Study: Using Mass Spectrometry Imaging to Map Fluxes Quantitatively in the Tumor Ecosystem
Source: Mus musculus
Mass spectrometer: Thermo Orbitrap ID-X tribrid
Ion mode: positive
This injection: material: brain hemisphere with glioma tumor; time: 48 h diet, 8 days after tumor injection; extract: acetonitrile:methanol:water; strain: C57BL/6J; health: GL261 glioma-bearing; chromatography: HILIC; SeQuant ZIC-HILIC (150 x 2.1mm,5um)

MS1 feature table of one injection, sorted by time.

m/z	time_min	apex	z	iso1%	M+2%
380.864	13.13	4.3e3	-	-	-
277.089	13.13	3.5e3	-	-	-
326.867	13.13	3.4e3	-	-	-
494.838	13.13	2.9e3	-	-	-
722.802	13.13	2.7e3	-	-	-
234.913	13.16	4.7e4	-	-	-
274.905	13.16	3.8e4	-	-	-
264.895	13.16	1.4e4	-	-	-
622.810	13.16	8.5e3	-	-	-
299.959	13.16	8.1e3	-	-	-
202.921	13.16	5.9e3	-	-	-
105.045	13.16	4.1e3	-	-	-
764.793	13.16	3.3e3	-	-	-
607.819	13.16	2.9e3	-	-	-
299.110	13.16	2.8e3	-	-	-
138.091	13.19	1.5e4	-	-	-
114.091	13.19	9.1e3	-	-	-
72.081	13.19	7.7e3	-	-	-
158.154	13.19	6.2e3	-	-	-
123.100	13.19	4.7e3	-	-	-
111.055	13.19	4.4e3	-	-	-
884.794	13.19	4.3e3	-	-	-
126.055	13.19	4.2e3	-	-	-
640.793	13.19	4.0e3	-	-	-
749.802	13.19	3.8e3	-	-	-
132.102	13.19	3.7e3	-	-	-
91.054	13.19	3.4e3	-	-	-
186.944	13.19	3.4e3	-	-	-
775.784	13.19	3.1e3	-	-	-
545.820	13.19	3.0e3	-	-	-
128.963	13.19	3.0e3	-	-	-
146.980	13.23	8.3e4	-	-	-
202.925	13.23	2.6e4	-	-	-
234.912	13.23	1.6e4	-	-	-
274.903	13.23	1.3e4	-	-	-
121.086	13.23	1.0e4	-	-	-
145.985	13.23	6.8e3	-	-	-
519.838	13.23	5.8e3	-	-	-
665.820	13.23	5.0e3	-	-	-
257.948	13.23	4.9e3	-	-	-
587.811	13.23	4.1e3	-	-	-
707.812	13.23	4.1e3	-	-	-
324.878	13.23	3.9e3	-	-	-
720.775	13.23	3.8e3	-	-	-
128.944	13.23	3.3e3	-	-	-
116.143	13.23	3.3e3	-	-	-
410.855	13.23	2.9e3	-	-	-
718.802	13.23	2.9e3	-	-	-
424.865	13.26	7.4e4	1	5	-
326.873	13.26	4.4e4	-	-	-
208.939	13.26	3.3e4	-	-	-
318.900	13.26	3.3e4	-	-	-
370.863	13.26	1.9e4	-	-	-
654.830	13.26	1.8e4	-	-	-
658.775	13.26	6.2e3	-	-	-
435.855	13.26	6.0e3	-	-	-
264.893	13.26	5.1e3	-	-	-
432.838	13.26	4.9e3	-	-	-
561.828	13.26	4.6e3	-	-	-
623.829	13.26	4.2e3	-	-	-
526.883	13.26	4.0e3	-	-	-
696.820	13.26	4.0e3	-	-	-
645.811	13.26	3.9e3	-	-	-
143.068	13.26	3.7e3	-	-	-
618.811	13.26	3.5e3	-	-	-
282.909	13.26	3.5e3	-	-	-
750.757	13.26	3.3e3	-	-	-
874.757	13.26	3.3e3	-	-	-
180.964	13.26	3.1e3	-	-	-
118.086	13.26	2.9e3	-	-	-
314.902	13.26	2.9e3	-	-	-
612.838	13.26	2.8e3	-	-	-
168.944	13.29	5.4e4	1	5	7
402.883	13.29	3.4e4	1	6	-
508.847	13.29	3.2e4	-	-	-
144.927	13.29	3.0e4	-	-	-
530.829	13.29	2.8e4	-	-	-
486.839	13.29	2.6e4	-	-	-
592.829	13.29	2.5e4	-	-	-
392.845	13.29	2.4e4	-	-	-
486.865	13.29	2.3e4	-	-	-
570.847	13.29	2.2e4	-	-	-
552.811	13.29	2.1e4	-	-	-
676.812	13.29	2.0e4	-	-	-
614.811	13.29	1.9e4	-	-	-
454.846	13.29	1.7e4	-	-	-
538.828	13.29	1.3e4	-	-	-
252.928	13.29	1.1e4	-	-	-
280.914	13.29	1.1e4	-	-	-
698.794	13.29	1.1e4	-	-	-
358.893	13.29	9.9e3	-	-	-
636.793	13.29	8.9e3	-	-	-
738.812	13.29	7.7e3	-	-	-
634.821	13.29	7.7e3	-	-	-
548.865	13.29	7.2e3	-	-	-
100.076	13.29	6.8e3	-	-	-
822.794	13.29	6.8e3	-	-	-
516.846	13.29	6.6e3	-	-	-
782.775	13.29	6.0e3	-	-	-
760.794	13.29	6.0e3	-	-	-
348.881	13.29	5.7e3	-	-	-
464.883	13.29	5.3e3	-	-	-
592.803	13.29	5.2e3	-	-	-
660.802	13.29	5.0e3	-	-	-
175.119	13.29	4.8e3	-	-	-
304.891	13.29	4.4e3	-	-	-
790.775	13.29	4.3e3	-	-	-
581.838	13.29	4.3e3	-	-	-
319.895	13.29	4.2e3	-	-	-
656.802	13.29	4.2e3	-	-	-
576.819	13.29	3.9e3	-	-	-
550.837	13.29	3.9e3	-	-	-
466.842	13.29	3.7e3	-	-	-
687.803	13.29	3.7e3	-	-	-
354.895	13.29	3.7e3	-	-	-
296.918	13.29	3.6e3	-	-	-
425.859	13.29	3.6e3	-	-	-
600.828	13.29	3.5e3	-	-	-
393.864	13.29	3.3e3	-	-	-
253.923	13.29	2.7e3	-	-	-
359.888	13.29	2.7e3	-	-	-
220.932	13.32	3.7e4	-	-	-
242.913	13.32	2.5e4	-	-	-
632.848	13.32	1.1e4	-	-	-
302.896	13.32	8.7e3	-	-	-
716.830	13.32	8.4e3	-	-	-
131.118	13.32	7.8e3	-	-	-
224.906	13.32	6.9e3	-	-	-
130.966	13.32	6.2e3	-	-	-
800.812	13.32	5.9e3	-	-	-
104.037	13.32	5.5e3	-	-	-
691.802	13.32	4.4e3	-	-	-
99.066	13.32	4.2e3	-	-	-
128.946	13.32	3.9e3	-	-	-
147.113	13.32	3.8e3	-	-	-
268.893	13.32	3.6e3	-	-	-
152.082	13.32	3.2e3	-	-	-
84.081	13.32	3.0e3	-	-	-
144.925	13.35	2.9e4	-	-	-
173.478	13.35	1.3e4	-	-	-
130.159	13.35	1.1e4	-	-	-
146.925	13.35	6.2e3	-	-	-
250.887	13.35	4.8e3	-	-	-
78.956	13.39	1.3e4	-	-	-
103.956	13.39	1.0e4	-	-	-
524.821	13.39	8.0e3	-	-	-
86.909	13.39	7.0e3	-	-	-
88.076	13.39	6.0e3	-	-	-
95.060	13.39	5.6e3	-	-	-
630.785	13.39	5.5e3	-	-	-
502.839	13.39	4.7e3	-	-	-
546.803	13.39	4.1e3	-	-	-
586.821	13.39	3.8e3	-	-	-
125.107	13.39	3.6e3	-	-	-
86.096	13.39	2.8e3	-	-	-
356.856	13.42	5.0e4	-	-	-
396.849	13.42	2.5e4	-	-	-
342.847	13.42	1.3e4	-	-	-
160.898	13.42	1.3e4	-	-	-
462.820	13.42	1.2e4	-	-	-
162.899	13.42	1.1e4	-	-	-
440.838	13.42	1.0e4	-	-	-
114.091	13.42	7.9e3	-	-	-
224.912	13.42	7.5e3	-	-	-
408.819	13.42	6.6e3	-	-	-
334.874	13.42	6.4e3	-	-	-
252.890	13.42	6.2e3	-	-	-
386.837	13.42	5.5e3	-	-	-
292.882	13.42	5.2e3	-	-	-
418.857	13.42	5.1e3	-	-	-
162.009	13.42	4.4e3	-	-	-
139.123	13.42	4.0e3	-	-	-
470.819	13.42	3.8e3	-	-	-
282.871	13.42	3.0e3	-	-	-
306.858	13.45	5.7e4	-	-	-
184.920	13.45	5.3e4	-	-	-
280.873	13.45	4.2e4	-	-	-
258.891	13.45	3.4e4	-	-	-
372.830	13.45	3.1e4	-	-	-
176.873	13.45	3.0e4	1	8	-
302.855	13.45	2.3e4	-	-	-
84.911	13.45	2.2e4	-	-	-
412.823	13.45	1.7e4	-	-	-
72.081	13.45	8.3e3	-	-	-
104.071	13.45	6.9e3	-	-	-
158.154	13.45	6.5e3	-	-	-
87.044	13.45	5.8e3	-	-	-
84.911	13.45	4.4e3	-	-	-
132.102	13.45	4.3e3	-	-	-
238.907	13.45	3.9e3	-	-	-
146.165	13.45	3.7e3	-	-	-
266.866	13.48	7.8e4	-	-	-
236.909	13.48	4.5e4	-	-	-
322.832	13.48	4.1e4	-	-	-
200.894	13.48	4.0e4	-	-	-
78.956	13.48	3.3e4	-	-	-
296.847	13.48	2.8e4	-	-	-
388.804	13.48	2.3e4	-	-	-
318.829	13.48	1.9e4	-	-	-
358.821	13.48	1.1e4	-	-	-
428.796	13.48	1.0e4	-	-	-
268.864	13.48	1.0e4	-	-	-
121.086	13.48	9.3e3	-	-	-
324.830	13.48	8.2e3	-	-	-
80.049	13.48	7.8e3	-	-	-
444.771	13.48	7.0e3	-	-	-
100.076	13.48	6.7e3	-	-	-
130.966	13.48	5.7e3	-	-	-
89.060	13.48	5.7e3	-	-	-
112.051	13.48	5.2e3	-	-	-
105.954	13.48	4.9e3	-	-	-
202.892	13.48	4.2e3	-	-	-
298.845	13.48	4.1e3	-	-	-
170.117	13.48	3.9e3	-	-	-
74.060	13.48	2.9e3	-	-	-
282.840	13.52	6.8e4	-	-	-
178.873	13.52	6.7e4	-	-	-
404.778	13.52	1.7e4	-	-	-
334.803	13.52	1.6e4	-	-	-
284.838	13.52	1.4e4	-	-	-
374.795	13.52	7.5e3	-	-	-
466.778	13.52	5.5e3	-	-	-
180.870	13.52	5.0e3	-	-	-
406.776	13.52	4.6e3	-	-	-
504.734	13.52	4.0e3	-	-	-
142.086	13.52	2.9e3	-	-	-
94.929	13.55	7.5e4	-	-	-
274.865	13.55	4.9e4	-	-	-
338.806	13.55	3.5e4	-	-	-
312.821	13.55	2.8e4	-	-	-
420.752	13.55	1.2e4	-	-	-
340.804	13.55	1.1e4	-	-	-
252.878	13.55	9.3e3	-	-	-
218.866	13.55	9.3e3	-	-	-
382.796	13.55	9.0e3	-	-	-
390.769	13.55	8.9e3	-	-	-
276.863	13.55	7.2e3	-	-	-
176.870	13.55	6.5e3	-	-	-
482.752	13.55	6.0e3	-	-	-
216.864	13.55	6.0e3	-	-	-
520.708	13.55	5.2e3	-	-	-
422.750	13.55	4.0e3	-	-	-
179.061	13.55	3.8e3	-	-	-
252.049	13.55	3.2e3	-	-	-
682.665	13.55	3.0e3	-	-	-
582.709	13.55	3.0e3	-	-	-
164.898	13.55	2.7e3	-	-	-
298.814	13.58	8.5e4	-	-	-
250.051	13.58	4.1e4	-	-	-
216.868	13.58	4.1e4	-	-	-
300.812	13.58	2.1e4	-	-	-
356.778	13.58	1.3e4	-	-	-
436.726	13.58	1.2e4	-	-	-
398.770	13.58	1.1e4	-	-	-
194.085	13.58	1.0e4	-	-	-
188.070	13.58	5.6e3	-	-	-
103.075	13.58	5.3e3	-	-	-
132.102	13.58	4.9e3	-	-	-
400.768	13.58	4.8e3	-	-	-
88.076	13.58	4.8e3	-	-	-
152.071	13.58	4.1e3	-	-	-
93.040	13.58	3.3e3	-	-	-
84.044	13.58	2.8e3	-	-	-
160.899	13.61	8.0e4	-	-	-
354.780	13.61	3.4e4	-	-	-
96.927	13.61	1.3e4	-	-	-
121.965	13.61	1.3e4	-	-	-
314.782	13.61	1.0e4	-	-	-
298.808	13.61	9.4e3	-	-	-
290.833	13.61	9.0e3	-	-	-
406.743	13.61	8.2e3	-	-	-
131.118	13.61	8.0e3	-	-	-
498.726	13.61	7.4e3	-	-	-
158.154	13.61	6.6e3	-	-	-
536.682	13.61	5.9e3	-	-	-
130.966	13.61	5.6e3	-	-	-
318.784	13.61	4.8e3	-	-	-
598.683	13.61	4.3e3	-	-	-
560.727	13.61	4.2e3	-	-	-
232.838	13.61	4.2e3	-	-	-
179.035	13.61	4.2e3	-	-	-
316.780	13.61	3.8e3	-	-	-
243.981	13.61	3.7e3	-	-	-
408.741	13.61	3.6e3	-	-	-
96.928	13.65	5.3e4	-	-	-
158.961	13.65	4.3e4	-	-	-
316.786	13.65	3.6e4	-	-	-
370.754	13.65	3.5e4	-	-	-
232.842	13.65	3.1e4	-	-	-
372.752	13.65	1.8e4	-	-	-
180.872	13.65	1.6e4	-	-	-
414.744	13.65	1.4e4	-	-	-
202.228	13.65	1.2e4	-	-	-
514.700	13.65	1.0e4	-	-	-
452.700	13.65	8.5e3	-	-	-
234.840	13.65	8.4e3	-	-	-
416.742	13.65	6.6e3	-	-	-
177.975	13.65	6.1e3	-	-	-
454.698	13.65	5.3e3	-	-	-
614.657	13.65	5.2e3	-	-	-
516.698	13.65	5.1e3	-	-	-
438.724	13.65	5.1e3	-	-	-
650.646	13.65	4.5e3	-	-	-
638.701	13.65	4.1e3	-	-	-
132.077	13.65	3.9e3	-	-	-
660.683	13.65	3.9e3	-	-	-
328.789	13.65	3.8e3	-	-	-
500.725	13.65	3.6e3	-	-	-
776.613	13.65	3.4e3	-	-	-
376.788	13.65	3.4e3	-	-	-
554.654	13.65	3.3e3	-	-	-
315.084	13.65	3.1e3	-	-	-
538.680	13.65	2.9e3	-	-	-
714.612	13.65	2.9e3	-	-	-
290.269	13.65	2.7e3	-	-	-
628.664	13.65	2.7e3	-	-	-
121.966	13.68	6.4e4	-	-	-
328.795	13.68	4.3e4	-	-	-
292.837	13.68	1.8e4	-	-	-
330.793	13.68	1.3e4	-	-	-
229.047	13.68	8.9e3	-	-	-
428.751	13.68	6.7e3	-	-	-
676.657	13.68	5.8e3	-	-	-
476.744	13.68	5.7e3	-	-	-
576.700	13.68	5.0e3	-	-	-
552.656	13.68	4.8e3	-	-	-
350.818	13.68	4.5e3	-	-	-
550.689	13.68	4.4e3	-	-	-
277.095	13.68	4.4e3	-	-	-
234.872	13.68	4.3e3	-	-	-
578.699	13.68	4.0e3	-	-	-
468.705	13.68	3.7e3	-	-	-
678.655	13.68	3.5e3	-	-	-
424.715	13.68	3.4e3	-	-	-
374.750	13.68	3.1e3	-	-	-
504.663	13.68	3.0e3	-	-	-
366.751	13.71	2.2e4	-	-	-
254.881	13.71	1.6e4	-	-	-
252.879	13.71	1.3e4	-	-	-
103.956	13.71	1.0e4	-	-	-
368.749	13.71	8.2e3	-	-	-
315.933	13.71	7.4e3	-	-	-
422.717	13.71	7.1e3	-	-	-
104.071	13.71	6.5e3	-	-	-
312.862	13.71	6.2e3	-	-	-
206.154	13.71	4.3e3	-	-	-
566.663	13.71	4.1e3	-	-	-
159.113	13.71	4.0e3	-	-	-
273.922	13.71	3.0e3	-	-	-
94.929	13.74	5.2e4	-	-	-
466.707	13.74	8.3e3	-	-	-
450.733	13.74	6.3e3	-	-	-
141.051	13.74	4.8e3	-	-	-
123.080	13.74	3.7e3	-	-	-
612.690	13.74	3.3e3	-	-	-
295.934	13.74	2.8e3	-	-	-
580.671	13.74	2.7e3	-	-	-
146.980	13.78	7.7e4	-	-	-
74.096	13.78	5.5e4	1	4	-
74.096	13.78	1.4e4	-	-	-
178.975	13.78	7.1e3	-	-	-
80.049	13.78	7.0e3	-	-	-
314.819	13.78	6.7e3	-	-	-
542.715	13.78	6.4e3	-	-	-
145.986	13.78	6.3e3	-	-	-
352.775	13.78	5.4e3	-	-	-
104.037	13.78	3.7e3	-	-	-
122.097	13.81	6.3e4	-	-	-
350.777	13.81	1.9e4	-	-	-
466.803	13.81	1.8e4	-	-	-
504.759	13.81	1.2e4	-	-	-
526.741	13.81	9.4e3	-	-	-
158.958	13.81	8.8e3	-	-	-
86.060	13.81	4.7e3	-	-	-
214.924	13.81	3.7e3	-	-	-
105.055	13.81	3.2e3	-	-	-
161.050	13.81	3.0e3	-	-	-
468.801	13.81	3.0e3	-	-	-
214.927	13.84	3.5e4	-	-	-
145.134	13.84	1.2e4	-	-	-
564.696	13.84	3.6e3	-	-	-
99.055	13.84	3.4e3	-	-	-
350.806	13.84	3.0e3	-	-	-
123.055	13.88	4.1e4	-	-	-
296.847	13.88	1.8e4	-	-	-
488.785	13.88	1.2e4	-	-	-
87.044	13.88	8.1e3	-	-	-
312.850	13.88	6.7e3	-	-	-
72.081	13.88	6.3e3	-	-	-
170.118	13.88	4.6e3	-	-	-
115.087	13.88	4.0e3	-	-	-
604.811	13.88	3.7e3	-	-	-
147.113	13.88	3.3e3	-	-	-
664.749	13.88	3.0e3	-	-	-
173.477	13.92	3.8e4	-	-	-
412.873	13.92	3.6e4	-	-	-
98.984	13.92	3.5e4	-	-	-
144.928	13.92	3.2e4	-	-	-
212.092	13.92	2.9e4	-	-	-
428.847	13.92	2.5e4	-	-	-
